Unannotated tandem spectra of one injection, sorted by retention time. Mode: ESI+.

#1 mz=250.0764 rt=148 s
mz <- c(204.135, 250.076, 219.016, 200.998, 197.122, 234.080, 203.032, 110.973, 233.152, 189.074)
rel <- c(999, 764, 697, 588, 579, 579, 554, 520, 520, 512)

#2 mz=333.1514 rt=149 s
mz <- c(333.151, 331.176, 149.058, 121.102, 164.080, 214.166, 331.264, 200.143, 255.089, 219.018)
rel <- c(999, 272, 205, 158, 126, 123, 123, 115, 111, 108)

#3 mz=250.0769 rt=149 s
mz <- c(187.075, 159.078, 171.077, 97.028, 237.026, 204.070, 193.088, 111.083, 215.120, 201.011)
rel <- c(999, 903, 903, 709, 669, 604, 580, 524, 516, 500)

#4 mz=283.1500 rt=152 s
mz <- c(283.150, 265.140, 281.142, 281.241, 236.083, 251.202, 191.148, 223.136, 145.099, 243.233)
rel <- c(999, 118, 105, 61, 54, 54, 53, 52, 50, 48)

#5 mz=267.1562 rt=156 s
mz <- c(267.155, 249.110, 250.111, 161.103, 131.083, 185.086, 159.072, 216.077, 172.045, 218.102)
rel <- c(999, 834, 136, 82, 51, 46, 43, 43, 37, 33)

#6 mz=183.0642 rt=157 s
mz <- c(183.068, 155.074, 159.970, 123.041, 140.054, 95.052, 165.082, 153.059, 99.052, 97.066)
rel <- c(999, 546, 293, 175, 156, 153, 133, 114, 100, 83)

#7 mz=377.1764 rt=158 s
mz <- c(193.082, 116.072, 124.048, 225.078, 181.062, 91.048, 219.100, 221.120, 253.101, 322.166)
rel <- c(999, 774, 724, 724, 716, 691, 683, 649, 641, 633)

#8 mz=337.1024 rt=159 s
mz <- c(337.103, 335.150, 285.177, 207.063, 292.197, 242.101, 289.063, 180.080, 191.179, 139.111)
rel <- c(999, 93, 68, 63, 62, 55, 55, 54, 50, 49)

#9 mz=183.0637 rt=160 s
mz <- c(183.063, 155.074, 95.048, 170.064, 170.048, 96.052, 123.044, 97.967, 141.094, 113.061)
rel <- c(999, 156, 145, 81, 68, 62, 61, 60, 57, 56)

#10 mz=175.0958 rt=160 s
mz <- c(175.094, 157.084, 153.013, 129.088)
rel <- c(999, 312, 132, 103)

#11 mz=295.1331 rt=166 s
mz <- c(277.115, 237.087, 205.119, 170.052, 127.077, 250.133, 275.150, 171.098, 174.124, 143.113)
rel <- c(999, 651, 643, 636, 628, 590, 568, 560, 560, 500)

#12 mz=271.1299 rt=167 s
mz <- c(271.129, 233.070, 251.080, 189.042, 249.110, 240.111, 207.060, 229.212, 247.227, 203.058)
rel <- c(999, 293, 276, 170, 140, 132, 115, 107, 106, 104)

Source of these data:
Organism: Homo sapiens
MS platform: maXis
Preparation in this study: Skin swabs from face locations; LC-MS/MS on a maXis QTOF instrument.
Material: facial skin swab
Time: day 1, 0 hours after first use
Treatment: Colgate facial cleanser
Dataset: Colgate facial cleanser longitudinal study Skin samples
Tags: Facial cleanser, skin, temporal
Accession: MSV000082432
